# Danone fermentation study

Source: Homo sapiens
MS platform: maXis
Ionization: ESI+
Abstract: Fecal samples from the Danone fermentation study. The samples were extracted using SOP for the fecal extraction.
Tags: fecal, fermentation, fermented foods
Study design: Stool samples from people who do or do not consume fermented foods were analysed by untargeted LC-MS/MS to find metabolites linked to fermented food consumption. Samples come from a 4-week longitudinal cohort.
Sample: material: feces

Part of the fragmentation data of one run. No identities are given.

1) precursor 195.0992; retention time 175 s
[
116.9619|619
135.0367|1042
150.0867|684
151.0531|749
151.0743|814
154.0487|1010
159.0797|1108
162.0583|782
175.0836|717
177.0496|814
178.9200|912
195.0987|10000
]

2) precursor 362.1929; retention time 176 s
[
105.0328|311
144.0778|190
153.0547|349
163.0767|1274
165.0443|178
175.1263|171
177.0526|171
181.0470|355
183.0748|222
190.1067|323
191.0693|203
199.0969|266
204.1254|222
213.0948|209
224.9849|228
227.0576|374
229.0880|209
243.1287|184
246.1193|209
271.0936|431
281.0912|197
281.1634|184
283.1003|273
284.1415|266
328.1291|273
340.0977|165
342.1725|197
351.1989|254
351.6993|241
360.1891|475
362.1916|10000
]

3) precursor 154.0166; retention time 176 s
[
98.9996|343
125.0951|329
126.9664|357
140.9944|243
141.0497|428
144.0569|314
149.9616|400
154.0159|10000
]

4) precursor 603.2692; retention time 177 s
[
209.0478|454
227.0591|1620
245.0695|3450
246.0734|309
263.0796|3740
264.0859|414
415.1645|10000
416.1671|2178
417.1676|462
433.1721|465
]

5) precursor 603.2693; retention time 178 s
[
209.0457|598
227.0585|1212
245.0701|3284
246.0702|414
263.0807|4839
264.0863|491
415.1639|10000
416.1680|2335
417.1686|409
433.1726|598
]

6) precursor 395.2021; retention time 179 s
[
81.0692|682
87.0440|709
89.0613|997
135.1173|1287
137.0624|787
137.0931|735
151.0959|892
155.0688|735
165.0626|1076
168.0903|709
180.0748|787
201.1254|709
201.9945|1050
205.0901|682
207.0467|787
215.0315|866
215.1260|709
227.1239|709
237.0846|761
239.1294|1102
249.1507|1602
252.1322|866
263.1356|840
269.0385|866
287.1674|787
300.0912|919
327.1539|919
330.0930|840
335.1865|735
344.1708|735
347.1696|1155
363.1884|840
370.1613|1234
393.1824|1522
393.2126|1680
395.2012|10000
]

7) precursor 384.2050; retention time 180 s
[
89.0628|131
137.0237|119
159.0871|127
166.0929|305
177.1155|230
180.1013|139
185.1334|131
188.1006|266
191.0710|246
197.1165|143
206.1102|135
207.0432|170
208.0615|131
210.1125|151
222.9949|123
232.1291|210
245.1608|127
249.1280|210
255.1335|139
257.1288|182
258.1341|309
284.1415|135
285.0500|190
288.1483|186
313.1579|166
340.6613|163
364.3314|139
373.2225|182
373.7260|372
377.1420|119
381.6970|511
382.1543|226
382.2094|325
382.6920|258
384.2038|10000
]

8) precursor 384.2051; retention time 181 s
[
84.0804|189
89.0574|344
113.0571|160
133.0872|218
144.0731|223
157.0790|155
177.1119|247
183.0970|155
188.1015|213
197.1087|155
202.0627|189
213.1417|199
214.9808|184
221.1333|242
243.0511|218
252.1242|242
257.1297|310
258.1350|1008
259.1399|218
265.1695|165
276.1564|204
283.0981|150
283.1653|189
286.8456|184
295.1853|150
297.1189|165
319.1515|174
349.1856|247
360.0674|213
365.1986|155
381.6932|334
382.1218|213
382.2086|1371
382.6991|155
384.2034|10000
]

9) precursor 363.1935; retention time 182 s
[
89.0496|555
99.0849|699
102.0678|782
111.0571|576
113.0780|535
125.0985|659
130.0636|1317
133.0850|2346
146.0944|699
155.0951|1235
165.0929|864
172.1195|576
173.1084|679
177.0992|659
185.1064|617
189.1086|823
205.9942|617
209.0845|699
209.1344|699
219.0735|1399
220.0814|555
226.0472|844
233.0910|1687
259.1021|720
261.1252|926
263.0805|555
270.0304|617
277.1208|679
287.1097|617
290.0974|659
299.1196|555
329.1856|782
344.2364|576
361.1476|1357
361.1843|720
363.1927|10000
]

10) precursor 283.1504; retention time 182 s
[
98.0587|977
114.0644|804
122.0688|690
123.0779|690
126.0861|690
127.0980|920
135.0901|661
140.9857|661
154.8728|1063
161.1067|690
166.0859|603
181.0427|977
181.1231|747
184.0125|575
197.0457|1006
197.1122|603
201.0008|575
207.1358|804
212.0354|632
212.0989|862
217.0684|833
235.1468|632
244.8045|776
245.0467|632
245.2009|833
247.0709|1322
247.1205|632
250.9925|804
251.0633|948
257.0494|632
258.0142|690
261.0383|1868
261.1266|718
272.1209|1149
274.9926|804
283.1499|10000
]

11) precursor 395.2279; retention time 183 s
[
87.0456|975
89.0598|6831
119.0828|683
133.0856|10000
133.9755|634
144.0731|992
154.0950|732
156.0780|602
166.0601|748
166.0901|4780
173.0815|569
177.1109|4243
180.0954|634
188.1028|3350
199.1236|1252
210.1172|1708
214.1127|764
221.1408|1252
225.1505|553
230.1486|667
232.1284|1106
254.1467|813
262.0793|602
272.1448|764
283.1792|781
309.1916|781
337.1096|602
352.1202|927
361.1413|585
375.1943|781
377.2780|683
384.2443|1317
391.1975|569
393.0985|569
393.1959|1919
393.2709|715
]

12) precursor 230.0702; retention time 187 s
[
77.0387|438
95.0467|381
105.0120|124
105.0331|6016
106.0367|637
117.0007|376
119.0025|338
149.0595|2830
150.0616|1237
151.0730|171
160.1785|147
160.9917|1003
163.0278|1222
177.0507|257
179.0005|1844
181.0388|699
183.0325|138
197.0115|3115
198.0165|366
198.1042|133
199.0112|166
204.2517|157
207.0509|300
212.0956|457
215.0222|5933
215.1727|124
216.0279|247
223.0241|157
225.0312|209
225.0664|461
230.0708|10000
]

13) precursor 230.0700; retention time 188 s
[
77.0407|129
95.0476|205
96.8561|156
100.9917|129
105.0336|6099
106.0193|495
106.0374|1066
145.0180|299
149.0603|2354
150.0628|1846
160.9920|620
162.9974|143
163.0263|1182
174.9681|143
179.0016|1427
181.0368|905
197.0142|2715
198.0187|267
206.0186|125
207.0544|714
209.9499|152
210.0879|129
211.0880|143
212.0996|562
215.0223|5352
216.0262|677
225.0623|308
226.0729|152
230.0701|10000
]

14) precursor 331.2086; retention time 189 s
[
103.8924|303
105.0334|799
121.0622|313
126.0860|293
143.0810|303
149.0596|6743
150.0585|243
152.0684|273
152.9499|253
156.1035|273
162.0880|263
169.0508|263
176.0762|253
183.0617|323
185.0592|344
194.0828|273
195.0812|273
199.0848|344
207.0880|323
208.0680|354
212.0478|323
212.2485|404
227.1095|485
233.0829|313
272.1301|283
274.1168|344
286.0682|253
286.1647|384
286.8408|344
304.0621|313
306.0423|354
310.0531|334
314.1911|303
329.0842|404
329.1908|1061
331.2099|10000
]

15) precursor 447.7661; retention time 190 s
[
89.0604|7234
102.0646|1940
115.0711|2176
133.0873|10000
144.0742|2647
153.0807|2764
166.0913|3881
171.1055|2353
175.0841|2353
177.1135|6820
188.1054|4470
191.0750|2000
210.1157|2588
221.1391|2704
227.1304|2058
232.0945|4587
232.1285|3764
233.0741|7177
235.0841|3588
239.0804|2000
243.1460|3410
250.1051|2411
254.1476|3470
260.0899|2353
276.1529|3470
281.0992|2058
329.1577|3294
331.1927|2117
338.1125|2117
431.1837|3058
435.2287|1940
439.2510|6820
439.7449|3234
441.4303|2469
445.2315|3353
446.2057|2469
]

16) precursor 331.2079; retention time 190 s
[
105.0328|272
113.1348|228
124.0453|237
125.0806|211
125.1064|307
135.0795|246
149.0610|2876
150.0618|465
175.0688|263
180.1069|211
182.9957|316
204.0055|281
208.0675|386
209.1062|211
215.0151|254
216.1080|211
243.0701|263
255.1040|386
263.0820|526
266.0835|254
270.9955|263
271.0648|368
277.1362|246
283.0587|219
287.1375|395
296.0964|237
297.1526|228
300.1795|307
301.1179|307
302.1198|298
303.0307|219
304.1389|228
320.0648|289
326.2372|298
329.1956|1035
331.2119|10000
]

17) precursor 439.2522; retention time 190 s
[
81.0711|1382
89.0587|4272
124.0827|804
133.0912|1231
150.9872|1080
153.0912|804
166.0884|880
177.1109|2085
180.1017|955
181.0496|930
188.0992|1407
190.0815|804
195.0625|1005
197.1125|930
198.1734|1030
215.0882|854
221.1380|2864
226.0947|804
233.0806|10000
239.1500|804
243.1488|905
245.1320|880
285.1006|880
304.1454|779
310.1989|829
332.0808|829
333.1686|804
341.1522|1533
344.1768|1130
355.6641|804
365.0216|1080
379.6651|1030
421.2466|880
437.1562|1407
437.2249|1633
437.2490|1859
]

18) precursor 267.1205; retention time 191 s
[
95.0693|333
109.0299|271
111.0858|419
115.0714|197
119.0873|321
124.0754|345
127.1128|210
137.0958|271
145.1028|382
150.1155|493
154.1235|271
163.0418|271
167.1152|284
173.0650|308
180.0983|358
187.1332|321
193.0387|296
197.0116|481
198.0177|345
209.1217|358
210.9195|321
211.0719|321
214.9775|259
221.2005|407
222.1552|395
237.2055|308
245.0464|468
247.0844|222
248.0964|308
250.1099|247
250.1450|333
264.0669|395
265.1081|284
265.1491|432
265.1912|222
267.1186|10000
]

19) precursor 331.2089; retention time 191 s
[
105.0328|917
106.0423|334
107.0487|396
115.0586|285
123.1164|297
124.0759|322
137.0603|297
149.0591|8887
165.9910|297
167.0711|570
168.0843|359
173.0596|310
173.1295|297
176.1226|359
184.0945|533
189.0659|297
192.0906|297
198.0344|347
209.0813|322
221.2074|310
227.1143|310
237.0913|446
237.1542|347
247.0781|458
255.1129|781
266.0640|359
270.0795|508
271.1431|310
278.1096|322
285.1247|310
295.1016|297
296.2637|334
301.1150|1041
329.1596|632
329.1892|645
331.2084|10000
]

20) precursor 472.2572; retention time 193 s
[
87.0464|670
95.0849|883
133.0847|1323
156.0527|539
157.1066|735
166.0932|539
171.1024|735
183.1100|523
188.0729|572
188.1028|883
197.1116|637
217.1222|621
225.1288|817
229.1233|588
232.1349|915
233.0785|1160
245.1655|523
247.0959|654
253.1293|539
270.1309|539
272.1473|621
279.0997|572
316.6735|605
344.1747|539
345.1766|1699
378.0989|703
419.2627|572
433.7570|915
438.3421|555
461.2931|637
469.2480|1699
469.7466|1699
470.1921|605
470.2532|1062
470.2774|1062
472.2584|10000
]

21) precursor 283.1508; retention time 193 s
[
74.9968|6607
81.0706|8980
94.0670|4067
95.0855|3560
97.1012|4236
107.0505|4744
127.0751|3898
127.1128|10000
128.0317|3560
135.1152|3898
136.0764|4405
146.0684|4915
151.1548|5085
167.1103|4744
177.0817|4744
180.1055|4067
192.0673|4067
195.1830|3560
197.0152|3560
203.1048|3898
206.1566|4067
208.1180|5085
216.0624|5761
217.0737|3560
219.1421|4405
227.0522|3898
233.0826|4744
235.0732|4067
245.0700|3898
262.0930|4575
263.1154|3898
263.1704|5423
267.0399|5761
279.0427|3898
281.1391|7458
281.1644|3560
]

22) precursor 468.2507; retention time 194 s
[
89.0597|492
126.0896|334
133.0833|287
137.0596|311
147.1180|428
155.0720|346
196.1008|252
210.1164|357
211.1241|357
227.1084|269
232.1302|287
269.1249|392
271.1445|967
272.1462|469
272.1668|334
276.1560|346
284.1621|381
285.1604|1295
287.0634|275
306.1700|316
328.1243|258
329.1463|269
343.1685|1406
344.1735|8203
345.1794|1342
346.1921|258
411.4200|398
420.1775|275
441.1629|299
448.1082|275
453.8526|264
465.2614|451
466.1883|439
466.2231|545
466.2852|269
468.2506|10000
]

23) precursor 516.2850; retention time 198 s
[
86.0982|1045
89.0607|1864
95.0918|1074
127.0414|1271
147.0291|876
162.0939|1158
163.0411|847
168.1067|904
193.1495|1158
211.1669|2175
245.1254|961
255.7185|904
260.0845|1130
264.9632|876
275.1994|904
277.1039|1469
312.1099|904
362.1463|989
363.1819|1271
382.0490|1017
390.1398|876
395.2253|1243
430.2418|961
457.1125|932
469.2015|932
495.2738|1949
496.0593|961
496.1906|1215
496.2308|961
496.3190|1299
505.3054|1045
513.2676|2034
513.3051|1187
513.7728|1610
514.2642|1724
516.2836|10000
]

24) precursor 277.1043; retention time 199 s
[
105.0344|826
119.0845|551
120.0899|765
138.9912|734
143.0379|1101
149.0084|673
149.1035|856
161.1233|612
176.0679|703
178.0494|642
182.1052|551
187.0658|1101
189.0927|703
201.0423|612
207.0288|673
209.0087|673
211.0137|917
220.0432|978
225.0378|1071
234.0432|734
235.0270|1254
243.0607|734
249.1358|673
254.0723|948
255.0877|978
259.0465|642
277.1023|10000
]

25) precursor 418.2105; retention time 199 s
[
83.0868|922
102.0934|887
135.0698|1399
157.0811|887
158.0776|1126
162.1017|1092
169.0496|1262
178.0670|922
180.0306|922
191.0743|1092
193.9744|1024
197.0715|887
205.0465|887
217.0642|887
225.0883|922
229.1325|956
230.1269|956
234.1130|990
247.0330|887
249.1164|1365
265.0735|922
265.8985|1024
278.1067|1024
279.1162|1707
289.0436|1331
292.2337|1024
294.1347|10000
295.1395|2014
305.1190|1501
307.0102|990
373.2428|1160
381.1458|1296
408.6765|1365
416.1957|1229
416.2655|922
418.2133|6450
]

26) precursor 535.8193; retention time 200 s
[
89.0594|10000
109.0582|2284
131.0716|2362
133.0831|3149
166.0920|3938
177.0557|2598
177.0948|2441
179.1146|2598
181.0309|2441
188.0987|2441
191.0913|2362
208.1298|2756
238.1561|2598
249.0605|2284
254.1439|3779
269.0547|2441
275.7150|2441
336.1050|2284
337.1028|6694
339.1204|3386
347.1710|3149
365.1319|2598
394.2339|2678
398.1534|3464
406.6615|2993
410.3370|2441
460.6737|3071
497.3006|2284
516.3283|2756
522.2822|2441
527.3035|6299
527.7943|8662
528.1860|2756
533.2472|2993
533.2958|5513
534.2741|6455
]

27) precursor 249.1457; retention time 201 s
[
89.0541|310
99.0814|310
125.0898|248
129.0449|682
141.0938|434
146.9980|295
159.0091|279
164.0694|558
174.0735|356
175.0759|465
178.9977|450
182.0467|310
185.0728|403
191.0718|450
192.0728|279
197.0140|295
198.0494|434
198.0722|388
199.0239|465
219.1180|605
220.0898|403
229.9058|403
231.1477|295
236.1273|868
237.0474|512
247.1303|341
249.1450|10000
]

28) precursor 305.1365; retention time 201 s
[
99.9880|484
125.0986|1229
130.0606|410
132.0746|745
143.0504|484
159.0346|522
164.0736|428
169.0704|428
173.0842|559
176.1187|447
176.9981|503
177.0528|522
179.0611|410
180.0988|410
182.0600|428
184.0887|540
186.0551|1248
204.0261|447
211.1131|503
213.0968|484
216.0056|484
218.0750|522
233.0623|559
246.1020|447
257.1901|484
261.1381|782
270.0050|540
273.1477|559
276.0888|540
281.1312|466
282.0999|447
287.1707|670
301.1735|447
302.8003|447
303.1634|707
305.1333|10000
]

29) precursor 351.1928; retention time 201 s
[
85.1008|479
88.0769|445
93.0733|514
124.0747|2192
136.0744|2688
146.0951|565
152.9852|822
153.0897|445
160.0759|616
162.0916|599
164.0694|7480
165.1432|514
166.0750|428
178.0910|548
182.0800|10000
183.0769|582
191.1350|497
207.1574|479
217.1477|445
217.9839|462
241.0679|514
243.0763|856
259.1755|873
263.2144|514
267.0728|548
268.0844|839
288.0527|582
306.1008|565
310.1083|531
315.1181|445
331.1467|565
332.6801|548
333.2067|702
335.2289|1284
349.1646|1969
349.2004|1438
]

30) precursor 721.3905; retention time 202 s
[
107.0490|871
116.0771|899
130.0646|899
133.0006|927
133.0859|1208
166.0912|1180
181.0165|955
206.0315|899
263.0834|1349
327.8071|899
356.1774|899
357.1275|843
403.0559|927
405.1817|1658
406.1997|1124
407.2146|1265
408.2180|1011
409.2193|871
440.1319|843
449.2250|1096
454.1657|1011
472.2068|4128
473.2121|1236
476.2453|871
492.1158|1124
534.1369|871
569.3463|871
573.2057|899
611.3533|1039
613.2300|927
662.2260|899
710.3942|2725
718.3922|1152
718.9109|3511
719.4117|1461
721.3892|10000
]

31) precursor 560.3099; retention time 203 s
[
123.0566|607
143.1037|688
149.0570|648
156.0667|627
165.1300|850
166.0846|627
188.0794|729
188.1004|1113
213.1259|749
217.0828|749
218.0950|1073
241.0912|567
243.0986|648
254.1393|789
300.1045|688
337.1049|1761
357.1542|810
359.1313|587
366.2127|709
410.1933|891
425.1700|607
437.2055|729
489.1695|729
499.2384|648
509.1617|789
513.1802|1012
519.3044|769
540.5129|587
549.2245|567
549.3162|1821
557.2906|1721
557.3297|769
557.7703|587
557.8163|1093
558.3077|992
560.3117|10000
]

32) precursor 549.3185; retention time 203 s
[
89.0576|945
133.0849|1785
144.0798|639
158.1203|439
170.0646|399
171.1000|746
180.1015|679
181.0514|506
181.1136|439
188.0857|479
193.1231|493
205.0803|426
210.1033|399
223.1358|453
233.0757|906
251.1197|413
277.1057|466
281.0356|453
315.1382|506
337.1065|10000
338.1093|1785
339.0660|413
347.1335|479
349.1496|546
351.1639|439
353.1974|399
365.1266|892
368.6654|426
376.2015|386
381.0688|439
392.2547|466
533.3209|639
537.4986|413
546.2491|519
546.8398|386
547.2610|413
]

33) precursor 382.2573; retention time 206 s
[
107.0847|653
121.1014|586
157.0626|608
167.0695|743
169.0625|856
175.0819|608
179.1287|878
180.1337|811
191.0543|946
199.1092|630
203.0926|991
204.1036|563
206.1194|856
208.0723|586
211.1273|1194
219.9588|856
233.1289|608
240.8241|676
241.1517|586
255.1431|653
267.0794|653
273.0920|630
274.1077|653
287.1422|789
290.1762|1306
290.2133|1802
291.1599|586
302.2049|630
303.1092|563
308.2202|946
309.1695|743
337.6653|878
347.2086|608
365.0669|789
365.0949|630
382.2539|10000
]

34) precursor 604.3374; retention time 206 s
[
89.0613|1180
133.0892|804
144.0705|1207
170.0941|804
175.1018|1234
177.1149|1046
189.0479|938
207.0578|858
223.0719|831
232.1343|804
239.1142|858
241.0919|938
253.1323|2440
254.1358|2306
255.1395|1072
264.1362|992
301.1359|804
306.1634|1207
337.1044|1876
362.1262|1180
365.1316|1072
391.1815|1555
423.2040|911
450.1439|911
461.7268|858
479.6649|911
519.5677|1072
529.1417|911
572.2099|911
585.2660|1475
587.2834|1528
593.8486|1663
601.8597|1770
602.2739|1207
602.3550|1876
604.3353|10000
]

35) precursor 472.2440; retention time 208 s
[
124.0754|2556
167.0750|573
168.0674|1166
180.1010|10000
181.1041|1350
182.1072|573
195.0601|695
196.1289|736
202.1192|798
204.0566|880
213.1121|900
219.0712|1002
231.1192|900
261.1153|777
283.1277|654
294.2328|675
299.1666|695
303.1731|4009
304.1751|1451
321.0864|880
324.1433|613
338.1129|675
346.1446|695
347.1631|4990
348.1564|839
385.0791|1022
385.1132|654
387.2044|613
399.1150|1186
425.2366|1043
435.2807|654
455.2337|920
469.2729|716
470.2165|695
470.2938|1432
472.2448|3804
]

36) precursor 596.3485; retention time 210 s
[
164.0699|275
211.1230|668
212.1289|405
225.1389|327
269.1286|274
270.1339|204
271.1438|355
283.1461|228
285.1600|1619
286.1621|296
343.1660|5566
344.1716|9839
345.1750|3857
346.1761|414
468.2471|1313
469.2543|1219
470.2640|886
471.2684|243
593.3315|10000
594.3356|3909
596.3503|456
]

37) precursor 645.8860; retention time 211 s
[
102.0703|706
144.0770|668
150.0647|1164
180.1071|592
181.0438|859
189.1197|592
194.9528|592
217.0154|630
235.1469|534
238.0985|878
271.0690|820
276.1637|782
285.1026|611
328.1624|630
331.1606|744
333.1581|820
334.1725|649
335.1081|916
337.1045|10000
355.1981|859
377.1626|573
387.1103|630
387.1431|649
426.1673|611
487.2415|764
495.7077|630
522.1399|573
525.1986|592
526.6805|553
537.5770|649
568.2646|687
573.0786|897
611.7557|706
624.4241|553
637.8700|1355
638.1371|630
]

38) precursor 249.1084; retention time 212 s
[
107.0508|466
115.0540|406
135.1161|331
156.9653|391
160.0567|316
161.0953|316
179.1074|361
181.0206|316
189.1645|241
193.0805|361
204.9271|346
205.0183|271
210.0704|421
227.0941|436
231.0983|376
235.0602|301
238.0821|541
238.1139|316
241.1097|436
249.1078|10000
]

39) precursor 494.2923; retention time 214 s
[
87.1000|795
89.0553|795
107.0472|1364
133.0340|795
173.1091|909
184.0254|767
202.0833|938
205.0659|909
215.0812|795
267.1255|1648
274.1019|1108
275.1740|1080
310.7102|852
316.0521|767
334.0904|767
337.1041|1023
343.1693|938
346.9147|1080
363.2045|852
375.1778|1364
394.9745|795
396.3238|4602
397.3277|2443
400.3449|1761
414.2827|1051
414.3406|10000
415.3389|3296
440.3317|767
441.2158|767
475.2522|966
475.2896|1278
477.2655|1989
483.1630|1023
491.2780|966
492.2258|994
494.2897|8579
]

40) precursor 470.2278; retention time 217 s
[
80.0607|557
106.8633|340
123.0806|351
145.1008|371
180.0996|660
181.1018|381
189.7922|392
192.0757|443
199.1219|402
213.0754|412
213.0975|526
220.1423|392
225.1094|453
236.1013|330
237.1086|340
245.1329|433
266.1168|567
267.1100|598
273.1155|371
299.1362|443
309.1225|392
317.1507|608
321.8260|515
330.1736|381
344.8766|351
345.1456|10000
346.1472|2866
347.1515|763
443.1291|412
450.7232|412
463.2452|351
467.2112|351
467.2824|381
468.2082|412
468.3100|619
470.2305|4866
]
